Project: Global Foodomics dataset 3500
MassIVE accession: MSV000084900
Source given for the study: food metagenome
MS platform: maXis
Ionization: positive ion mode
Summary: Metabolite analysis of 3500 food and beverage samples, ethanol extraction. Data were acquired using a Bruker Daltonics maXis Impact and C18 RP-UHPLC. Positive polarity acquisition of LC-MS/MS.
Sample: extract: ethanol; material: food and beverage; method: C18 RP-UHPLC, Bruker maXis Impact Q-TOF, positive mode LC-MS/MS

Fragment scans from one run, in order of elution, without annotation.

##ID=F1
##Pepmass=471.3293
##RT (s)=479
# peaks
251.145: 100
453.319: 80
137.063: 71
189.168: 58
215.184: 52
177.059: 30
469.303: 29
454.323: 26
455.328: 25
354.287: 23
119.089: 23
329.192: 22
317.177: 15
159.122: 15
315.175: 12
145.105: 12
147.121: 12
109.105: 11
252.146: 11
107.089: 11
468.337: 10
145.032: 10
//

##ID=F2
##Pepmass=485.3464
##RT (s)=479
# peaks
188.075: 100
267.118: 91
265.159: 50
326.255: 38
467.335: 36
146.063: 35
215.184: 33
233.195: 33
469.294: 33
130.069: 32
189.168: 26
144.084: 23
138.058: 21
343.208: 20
349.161: 19
329.191: 17
331.151: 16
159.120: 15
468.341: 15
307.150: 15
147.120: 15
109.104: 14
//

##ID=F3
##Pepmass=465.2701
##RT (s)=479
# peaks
339.296: 100
183.046: 36
155.013: 31
340.299: 20
127.019: 17
98.987: 16
326.254: 12
137.063: 12
201.057: 10
380.299: 8
135.121: 7
350.292: 6
121.104: 6
189.169: 6
313.147: 5
244.104: 5
265.258: 4
215.184: 4
109.103: 4
234.078: 4
149.136: 4
312.236: 4
//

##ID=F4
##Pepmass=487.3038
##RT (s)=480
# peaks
188.074: 100
267.118: 65
467.336: 46
487.303: 43
146.063: 42
130.068: 37
215.184: 28
144.084: 25
233.194: 25
265.159: 21
469.294: 19
189.168: 17
484.310: 16
138.058: 16
468.337: 16
349.162: 16
326.255: 15
189.078: 13
293.134: 13
149.135: 12
133.104: 12
268.120: 12
//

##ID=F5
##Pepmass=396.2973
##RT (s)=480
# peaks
215.184: 100
396.297: 83
272.170: 44
258.154: 20
159.120: 19
216.187: 18
145.104: 16
286.186: 14
194.122: 14
137.063: 12
173.136: 12
273.174: 11
133.104: 7
147.119: 7
109.105: 6
189.167: 6
119.089: 6
180.107: 5
260.170: 5
131.089: 5
259.157: 4
274.183: 4
//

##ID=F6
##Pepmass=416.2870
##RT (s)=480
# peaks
194.122: 100
196.101: 66
189.167: 30
215.183: 27
138.058: 26
119.088: 24
368.300: 20
414.307: 16
195.125: 13
198.081: 13
396.297: 12
168.069: 9
208.137: 9
355.232: 8
159.119: 8
220.136: 8
145.105: 7
386.312: 7
137.063: 7
398.274: 7
272.170: 6
147.120: 6
//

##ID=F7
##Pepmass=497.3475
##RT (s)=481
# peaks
497.346: 100
215.184: 41
373.219: 26
339.238: 23
295.171: 17
350.291: 14
481.353: 12
495.328: 12
151.079: 9
359.202: 9
216.188: 8
137.064: 7
354.285: 7
374.223: 7
379.269: 7
109.105: 7
189.168: 6
189.094: 5
159.120: 5
145.105: 5
340.241: 5
321.187: 5
//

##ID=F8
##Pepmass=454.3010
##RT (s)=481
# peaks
454.301: 100
137.063: 45
452.287: 19
189.168: 7
440.289: 5
251.144: 5
215.185: 4
149.099: 4
119.089: 3
265.159: 3
204.105: 3
109.105: 3
159.120: 3
238.115: 3
138.066: 2
410.313: 2
133.104: 2
338.288: 2
179.075: 2
331.208: 2
233.192: 2
317.186: 2
//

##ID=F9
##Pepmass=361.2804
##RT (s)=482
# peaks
177.095: 100
145.068: 90
137.063: 28
162.071: 27
117.073: 21
178.098: 9
146.072: 9
163.077: 5
115.057: 4
175.079: 4
189.095: 4
143.053: 4
138.064: 2
118.076: 2
//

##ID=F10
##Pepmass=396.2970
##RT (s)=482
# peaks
137.063: 100
215.184: 57
396.297: 40
272.170: 24
138.066: 22
159.120: 10
258.156: 10
216.187: 9
286.185: 9
145.105: 9
251.065: 8
194.121: 7
180.106: 7
273.174: 7
178.091: 7
233.052: 6
133.106: 5
119.088: 5
109.104: 5
368.301: 4
147.120: 4
189.168: 4
//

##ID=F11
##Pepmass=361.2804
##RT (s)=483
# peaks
177.095: 100
145.068: 95
162.071: 30
117.073: 29
137.063: 24
146.072: 10
178.099: 8
163.077: 6
175.080: 5
115.058: 5
143.052: 4
189.094: 3
138.067: 2
131.052: 2
//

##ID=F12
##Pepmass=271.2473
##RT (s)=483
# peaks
119.089: 100
159.120: 68
145.104: 61
271.246: 55
105.073: 45
173.136: 41
147.120: 40
121.104: 38
215.183: 36
133.106: 28
201.168: 28
107.089: 27
109.105: 26
131.089: 24
135.121: 24
161.136: 23
149.136: 22
95.088: 21
187.152: 20
175.152: 19
123.120: 15
163.149: 14
//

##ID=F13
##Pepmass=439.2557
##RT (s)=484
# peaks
137.063: 100
408.258: 52
231.143: 21
393.297: 17
207.143: 13
223.130: 12
149.097: 12
215.185: 11
409.265: 11
422.268: 10
145.104: 9
109.106: 8
213.132: 7
177.059: 7
138.065: 7
119.089: 6
394.298: 6
121.067: 6
163.081: 6
147.121: 6
216.103: 5
107.088: 5
//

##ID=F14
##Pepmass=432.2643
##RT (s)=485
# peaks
212.078: 100
138.058: 50
133.035: 46
210.081: 40
252.110: 35
137.063: 33
189.167: 31
119.089: 25
238.094: 25
290.127: 23
215.182: 23
414.254: 22
164.074: 19
432.264: 18
276.111: 18
294.122: 17
149.135: 15
233.195: 14
109.105: 13
159.122: 13
133.103: 12
207.178: 12
//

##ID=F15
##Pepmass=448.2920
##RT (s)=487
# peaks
228.107: 100
402.286: 28
137.063: 23
448.293: 21
229.110: 18
403.288: 9
420.297: 9
430.282: 8
242.121: 8
189.168: 7
182.100: 6
131.053: 5
215.184: 5
163.079: 5
95.089: 4
119.090: 4
109.102: 4
254.121: 4
123.121: 3
270.119: 3
147.118: 3
233.195: 3
//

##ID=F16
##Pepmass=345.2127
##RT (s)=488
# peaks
177.059: 100
219.069: 84
145.032: 56
137.063: 12
178.061: 10
117.036: 8
149.062: 8
220.072: 7
345.211: 6
204.048: 5
124.079: 4
146.035: 4
107.088: 4
131.051: 4
135.120: 4
201.058: 4
159.047: 3
123.121: 3
187.041: 3
151.079: 3
157.067: 3
186.033: 3
//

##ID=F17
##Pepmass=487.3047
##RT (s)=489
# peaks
467.334: 100
469.293: 37
468.339: 29
265.160: 27
215.184: 26
189.167: 25
487.304: 24
267.119: 17
188.076: 16
233.195: 16
470.296: 16
149.099: 14
130.068: 12
343.208: 12
137.063: 12
119.088: 11
133.104: 9
329.192: 8
282.228: 8
149.136: 7
484.312: 7
308.246: 7
//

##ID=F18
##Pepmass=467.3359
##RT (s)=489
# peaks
467.335: 100
265.160: 15
343.207: 12
329.191: 12
215.183: 11
137.062: 7
368.303: 7
308.241: 7
357.223: 6
339.296: 5
251.144: 5
331.208: 5
189.168: 5
291.176: 5
453.316: 4
344.213: 4
330.199: 4
281.218: 4
265.198: 3
159.121: 3
119.088: 3
315.176: 3
//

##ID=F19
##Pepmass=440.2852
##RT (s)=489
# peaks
440.285: 100
151.079: 20
137.063: 16
337.211: 12
319.200: 7
177.093: 7
191.111: 4
408.264: 4
109.104: 4
152.082: 3
341.313: 3
138.066: 3
215.184: 2
381.248: 2
107.088: 2
163.080: 2
338.218: 2
303.232: 2
98.987: 2
155.013: 2
320.209: 2
423.264: 2
//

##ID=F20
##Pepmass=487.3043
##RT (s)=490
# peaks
467.336: 100
469.293: 74
265.160: 66
267.118: 65
189.168: 61
215.184: 49
188.075: 33
119.089: 32
130.068: 31
487.304: 30
470.296: 29
343.208: 29
468.338: 27
149.099: 25
233.195: 24
159.120: 17
133.104: 16
223.127: 14
268.122: 13
282.227: 12
329.194: 12
146.063: 10
//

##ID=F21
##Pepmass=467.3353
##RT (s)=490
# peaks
467.335: 100
215.184: 63
343.209: 40
265.162: 25
329.191: 15
159.121: 11
357.225: 11
216.186: 10
344.211: 10
308.243: 9
368.302: 9
145.104: 8
137.064: 8
282.226: 7
109.104: 6
339.298: 6
133.103: 5
147.119: 5
350.290: 5
265.200: 5
188.074: 5
158.101: 5
//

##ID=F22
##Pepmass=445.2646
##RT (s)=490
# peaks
445.265: 100
151.078: 99
177.094: 44
385.241: 28
137.063: 20
191.111: 18
152.082: 15
303.237: 14
325.222: 9
386.244: 8
178.097: 8
163.078: 7
443.343: 6
189.169: 6
304.240: 4
210.116: 4
215.182: 4
233.192: 3
95.089: 3
443.295: 3
119.088: 3
205.124: 3
//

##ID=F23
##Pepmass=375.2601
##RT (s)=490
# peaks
177.058: 100
145.032: 66
149.063: 14
178.062: 10
117.036: 10
137.064: 8
146.034: 8
119.089: 3
375.261: 2
//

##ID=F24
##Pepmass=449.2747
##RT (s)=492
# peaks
449.274: 100
281.120: 9
228.106: 5
229.124: 3
309.116: 3
189.167: 3
137.062: 3
201.130: 2
412.294: 2
215.183: 2
282.125: 2
415.188: 2
397.178: 1
210.116: 1
233.195: 1
430.292: 1
119.090: 1
337.146: 1
402.287: 1
243.139: 1
446.273: 1
230.128: 1
//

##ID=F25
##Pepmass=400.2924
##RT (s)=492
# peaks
180.106: 100
220.138: 22
400.291: 21
206.122: 16
258.154: 15
382.281: 13
181.109: 11
196.101: 9
244.138: 9
262.149: 8
215.183: 8
189.168: 8
149.136: 7
194.122: 7
246.154: 7
276.165: 7
207.179: 5
152.110: 5
133.103: 5
234.154: 5
159.120: 5
272.168: 5
//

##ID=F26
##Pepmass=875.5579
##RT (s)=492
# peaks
449.274: 100
450.278: 29
452.285: 20
451.282: 5
453.289: 4
430.303: 3
//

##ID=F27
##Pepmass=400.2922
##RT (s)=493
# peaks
180.106: 100
220.138: 22
400.292: 20
206.122: 18
258.154: 13
382.282: 12
181.109: 12
244.138: 11
262.149: 10
196.101: 9
189.168: 7
246.154: 7
215.183: 7
194.121: 7
354.285: 6
276.165: 6
149.136: 6
152.110: 6
133.104: 5
234.154: 5
119.088: 5
168.105: 5
//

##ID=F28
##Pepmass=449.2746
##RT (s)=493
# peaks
449.275: 100
228.106: 89
189.168: 20
254.123: 19
430.282: 17
268.138: 15
229.110: 13
215.184: 13
281.120: 10
306.154: 10
210.117: 9
119.089: 9
182.100: 9
292.140: 8
242.123: 7
149.136: 7
133.105: 6
402.287: 6
447.258: 6
310.150: 6
233.194: 6
431.285: 6
//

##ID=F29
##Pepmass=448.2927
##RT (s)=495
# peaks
228.106: 100
448.293: 28
254.123: 22
268.138: 20
229.111: 16
430.282: 14
306.154: 12
182.100: 12
310.150: 12
292.139: 11
244.102: 10
149.136: 9
215.184: 9
189.168: 9
242.123: 8
294.154: 7
194.122: 7
324.165: 7
216.106: 6
133.104: 6
159.121: 6
281.121: 6
//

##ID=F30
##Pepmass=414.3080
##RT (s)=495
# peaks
194.122: 100
368.302: 40
138.058: 21
414.308: 21
195.125: 13
369.304: 12
396.297: 10
386.312: 10
208.137: 9
215.184: 8
189.168: 7
300.238: 5
290.128: 5
220.138: 4
119.088: 4
148.116: 3
109.104: 3
234.153: 3
233.195: 3
387.316: 3
272.170: 3
397.299: 3
//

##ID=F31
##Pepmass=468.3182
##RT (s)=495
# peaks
468.318: 100
436.290: 15
137.063: 14
204.104: 14
424.327: 9
287.204: 8
215.184: 6
265.160: 5
343.209: 5
406.280: 4
437.294: 4
350.290: 4
392.299: 3
232.101: 3
329.192: 3
425.330: 3
135.119: 2
205.107: 2
149.136: 2
357.228: 2
298.147: 2
418.281: 2
//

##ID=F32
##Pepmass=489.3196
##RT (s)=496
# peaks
468.339: 100
267.118: 68
469.344: 49
188.075: 45
265.161: 39
489.321: 31
471.309: 31
266.163: 28
235.210: 27
215.184: 21
189.168: 21
191.184: 19
344.213: 18
119.089: 18
138.059: 17
487.368: 17
441.299: 17
472.311: 17
216.188: 14
137.063: 14
190.172: 14
109.106: 14
//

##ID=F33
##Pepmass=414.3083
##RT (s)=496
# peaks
194.122: 100
368.302: 34
138.058: 23
290.126: 23
414.307: 21
396.296: 15
215.183: 14
195.124: 12
208.138: 10
369.305: 9
189.168: 9
386.312: 9
276.111: 7
300.238: 7
272.170: 6
304.143: 5
159.120: 5
291.130: 5
133.035: 5
258.155: 5
119.089: 4
397.300: 4
//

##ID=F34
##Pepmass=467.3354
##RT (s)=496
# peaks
467.336: 100
343.209: 37
215.185: 34
265.160: 24
204.104: 22
350.292: 15
137.062: 15
329.192: 13
436.290: 13
344.212: 12
424.323: 11
242.121: 9
464.323: 8
357.224: 7
287.204: 7
291.176: 7
109.105: 6
331.208: 6
216.186: 6
315.175: 6
159.119: 5
279.177: 5
//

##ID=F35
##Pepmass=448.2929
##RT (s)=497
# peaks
137.063: 100
228.107: 94
281.122: 48
109.105: 35
448.291: 29
229.114: 23
215.185: 20
268.139: 20
189.168: 19
194.120: 16
254.122: 16
119.090: 14
163.079: 13
212.079: 13
309.115: 13
414.303: 12
208.138: 12
414.254: 12
182.100: 11
201.129: 10
415.187: 10
149.136: 10
//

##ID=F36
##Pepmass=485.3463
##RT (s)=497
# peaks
467.335: 100
265.160: 63
468.338: 37
343.208: 31
189.168: 27
215.183: 27
119.088: 20
209.097: 13
368.301: 12
266.163: 12
350.292: 12
329.194: 10
344.213: 9
455.335: 9
326.253: 9
469.345: 8
267.118: 7
137.062: 7
136.115: 6
357.225: 6
253.161: 6
216.186: 6
//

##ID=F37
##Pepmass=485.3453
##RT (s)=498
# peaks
467.335: 100
265.160: 86
482.340: 64
368.301: 50
215.185: 41
468.339: 37
455.334: 37
137.063: 36
343.208: 36
189.168: 34
483.337: 32
326.252: 30
119.090: 22
369.305: 20
267.119: 17
233.196: 17
329.193: 16
456.336: 15
350.291: 14
354.250: 14
266.162: 13
269.218: 12
//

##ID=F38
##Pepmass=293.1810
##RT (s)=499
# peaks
137.063: 100
145.031: 18
176.088: 18
191.110: 10
122.039: 10
177.059: 9
138.067: 8
146.074: 6
162.036: 5
//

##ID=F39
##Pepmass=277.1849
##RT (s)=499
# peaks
145.068: 100
177.095: 75
117.073: 38
137.062: 31
162.071: 28
115.057: 9
146.072: 9
175.079: 8
178.099: 7
143.053: 7
161.063: 4
118.075: 4
163.074: 4
189.096: 4
157.068: 3
138.066: 3
155.064: 2
203.111: 2
//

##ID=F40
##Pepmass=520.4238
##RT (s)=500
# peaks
520.424: 100
382.282: 11
350.291: 6
422.276: 5
436.328: 5
368.266: 4
383.284: 4
394.280: 3
406.353: 2
355.257: 2
137.064: 2
336.273: 2
282.227: 2
354.248: 2
420.370: 2
437.330: 2
351.293: 2
187.139: 2
200.147: 1
408.300: 1
214.163: 1
340.235: 1
//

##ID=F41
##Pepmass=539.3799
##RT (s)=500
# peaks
317.178: 100
539.380: 25
318.181: 21
159.045: 11
537.365: 11
368.303: 5
316.169: 4
507.327: 4
319.185: 3
137.063: 3
369.307: 2
//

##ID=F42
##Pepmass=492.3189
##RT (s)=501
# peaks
474.309: 100
492.319: 44
475.312: 43
189.168: 33
149.100: 31
215.184: 30
298.150: 29
272.133: 25
233.195: 24
289.120: 21
133.104: 15
418.282: 14
159.120: 13
137.063: 13
489.319: 13
119.089: 13
471.307: 12
137.099: 12
267.117: 12
151.079: 10
109.105: 10
147.120: 10
//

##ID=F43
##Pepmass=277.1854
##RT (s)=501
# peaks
145.068: 100
177.094: 69
162.072: 35
117.073: 30
137.062: 26
115.057: 12
143.051: 9
146.075: 8
122.040: 6
189.095: 5
175.080: 4
178.094: 3
118.077: 3
159.085: 3
144.056: 3
163.074: 2
//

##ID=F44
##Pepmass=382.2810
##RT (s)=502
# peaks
382.281: 100
215.185: 85
258.154: 29
180.106: 16
272.170: 15
159.120: 14
173.136: 14
216.187: 14
206.122: 13
166.092: 11
259.159: 10
244.137: 9
354.287: 7
133.105: 7
189.170: 6
119.089: 6
145.106: 6
220.133: 6
147.119: 6
181.106: 6
121.103: 5
109.106: 5
//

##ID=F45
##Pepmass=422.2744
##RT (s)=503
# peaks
422.274: 100
190.088: 47
135.120: 31
137.063: 19
404.263: 14
189.168: 8
257.195: 8
207.142: 8
177.132: 7
107.088: 7
159.121: 6
133.104: 6
195.142: 5
191.091: 5
119.089: 5
147.121: 5
215.184: 5
149.100: 5
405.267: 4
378.284: 4
189.131: 4
121.069: 4
//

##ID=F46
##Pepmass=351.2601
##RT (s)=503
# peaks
179.110: 100
133.104: 97
161.100: 59
137.063: 54
107.089: 32
135.120: 19
105.074: 12
93.073: 11
121.068: 8
134.107: 8
151.117: 8
119.088: 7
180.115: 6
91.058: 6
122.040: 5
138.067: 5
119.054: 5
123.047: 5
146.075: 5
162.105: 4
173.157: 4
197.119: 4
//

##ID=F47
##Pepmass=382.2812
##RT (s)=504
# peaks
215.184: 100
382.281: 69
258.154: 41
272.170: 19
180.106: 19
159.121: 17
244.138: 14
145.104: 14
216.187: 14
173.136: 10
259.160: 10
133.105: 8
166.090: 7
147.121: 6
119.089: 6
131.089: 6
220.137: 6
189.167: 6
109.105: 5
206.123: 5
246.154: 4
260.168: 4
//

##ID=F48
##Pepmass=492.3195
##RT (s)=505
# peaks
272.134: 100
492.320: 53
474.309: 28
354.176: 25
312.164: 23
215.184: 23
298.148: 22
198.096: 21
418.281: 18
273.136: 16
189.168: 15
336.165: 15
350.181: 14
149.135: 13
151.078: 13
186.095: 12
368.194: 12
193.090: 11
475.312: 11
338.181: 10
288.129: 9
159.121: 9
//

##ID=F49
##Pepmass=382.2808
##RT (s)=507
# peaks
215.184: 100
382.281: 64
258.154: 45
159.121: 30
272.169: 19
180.105: 16
145.104: 16
244.140: 15
216.186: 14
368.266: 13
131.088: 12
173.136: 11
259.156: 10
166.090: 10
119.089: 9
147.120: 8
133.105: 8
206.122: 7
194.122: 7
189.166: 7
354.285: 6
273.173: 6
//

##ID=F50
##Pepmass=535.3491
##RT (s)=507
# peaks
535.350: 100
396.234: 56
533.343: 27
397.239: 25
239.109: 18
435.257: 14
317.178: 12
395.225: 11
137.063: 10
450.344: 10
341.178: 9
532.423: 9
428.225: 9
316.170: 7
379.229: 6
436.282: 6
422.274: 6
396.296: 5
422.309: 5
398.242: 5
159.045: 5
382.281: 5
//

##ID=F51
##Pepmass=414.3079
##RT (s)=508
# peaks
194.122: 100
414.308: 28
138.058: 25
234.154: 25
220.138: 25
272.169: 15
396.297: 15
258.154: 15
276.164: 13
195.125: 12
210.117: 10
260.170: 10
215.184: 9
189.168: 8
149.136: 8
208.137: 8
290.181: 7
368.302: 7
133.104: 6
248.169: 6
182.122: 6
95.089: 5
//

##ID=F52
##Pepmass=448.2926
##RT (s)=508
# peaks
228.106: 100
189.168: 65
119.089: 36
215.184: 32
229.110: 17
430.282: 16
233.195: 14
159.120: 10
133.104: 10
190.171: 10
448.292: 10
242.123: 9
254.122: 9
149.099: 8
147.120: 7
161.136: 6
149.136: 6
145.104: 6
431.285: 5
191.183: 5
216.187: 5
121.104: 5
//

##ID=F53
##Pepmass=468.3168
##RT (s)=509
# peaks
468.317: 100
238.088: 81
189.168: 35
119.088: 18
228.106: 18
215.184: 16
452.264: 13
239.093: 10
424.325: 10
368.358: 8
233.196: 7
161.137: 6
326.254: 6
190.170: 5
204.104: 5
159.119: 5
426.287: 5
133.104: 5
422.275: 5
425.326: 5
229.111: 5
109.106: 5
//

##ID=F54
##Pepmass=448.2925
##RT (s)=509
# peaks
228.106: 100
189.168: 42
119.089: 27
215.184: 20
229.110: 15
242.122: 7
190.171: 7
133.104: 7
430.282: 6
159.121: 6
233.194: 6
182.100: 6
161.136: 5
147.120: 4
448.290: 4
145.104: 4
216.188: 4
149.136: 3
131.053: 3
191.183: 3
120.092: 3
244.102: 3
//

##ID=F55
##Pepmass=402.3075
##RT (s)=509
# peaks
180.106: 100
402.307: 18
384.297: 17
246.154: 12
194.122: 11
181.109: 11
191.184: 8
235.210: 8
109.104: 5
135.120: 5
260.169: 5
152.110: 4
385.301: 4
206.122: 4
220.137: 4
137.063: 3
95.089: 3
217.199: 3
121.104: 3
354.286: 3
234.154: 2
//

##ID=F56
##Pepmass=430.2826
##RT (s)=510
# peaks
137.063: 100
215.184: 31
430.280: 16
138.066: 13
306.153: 10
233.195: 8
135.120: 6
145.104: 6
208.137: 6
159.120: 6
149.137: 6
95.088: 6
228.106: 5
216.187: 5
121.104: 5
231.180: 5
320.172: 4
122.040: 4
137.136: 4
133.104: 4
109.104: 4
173.138: 4
//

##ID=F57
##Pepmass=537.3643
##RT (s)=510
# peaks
534.439: 100
535.443: 54
535.358: 50
317.178: 38
316.170: 28
159.045: 19
537.364: 13
422.274: 13
396.297: 11
318.181: 7
350.291: 5
397.301: 4
436.328: 4
450.346: 4
423.278: 4
382.282: 4
420.369: 3
394.282: 3
282.227: 2
369.271: 2
137.062: 2
//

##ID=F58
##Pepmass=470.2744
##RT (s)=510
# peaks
468.317: 100
292.268: 20
372.259: 13
137.064: 12
470.274: 9
215.183: 8
238.089: 6
293.271: 5
373.262: 5
189.167: 4
406.277: 4
130.070: 4
424.326: 4
368.358: 4
194.195: 3
436.289: 3
135.122: 3
133.105: 3
287.202: 2
107.089: 2
311.302: 2
145.106: 2
//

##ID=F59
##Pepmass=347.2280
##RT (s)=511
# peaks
177.059: 100
145.032: 43
347.228: 38
137.063: 26
197.158: 13
329.218: 12
143.052: 10
178.062: 9
155.146: 9
203.075: 8
297.190: 8
117.036: 8
149.063: 8
175.079: 7
95.089: 6
145.068: 4
146.034: 4
85.104: 4
157.069: 3
171.047: 3
81.074: 2
305.217: 2
//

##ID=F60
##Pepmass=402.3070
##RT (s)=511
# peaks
180.106: 100
137.063: 49
354.285: 37
163.079: 17
181.109: 11
194.122: 9
400.292: 9
355.289: 9
131.052: 9
402.309: 8
384.296: 6
189.167: 6
372.297: 6
246.154: 5
233.158: 5
138.064: 5
152.111: 5
177.094: 5
191.183: 4
109.104: 4
166.090: 4
145.068: 4
//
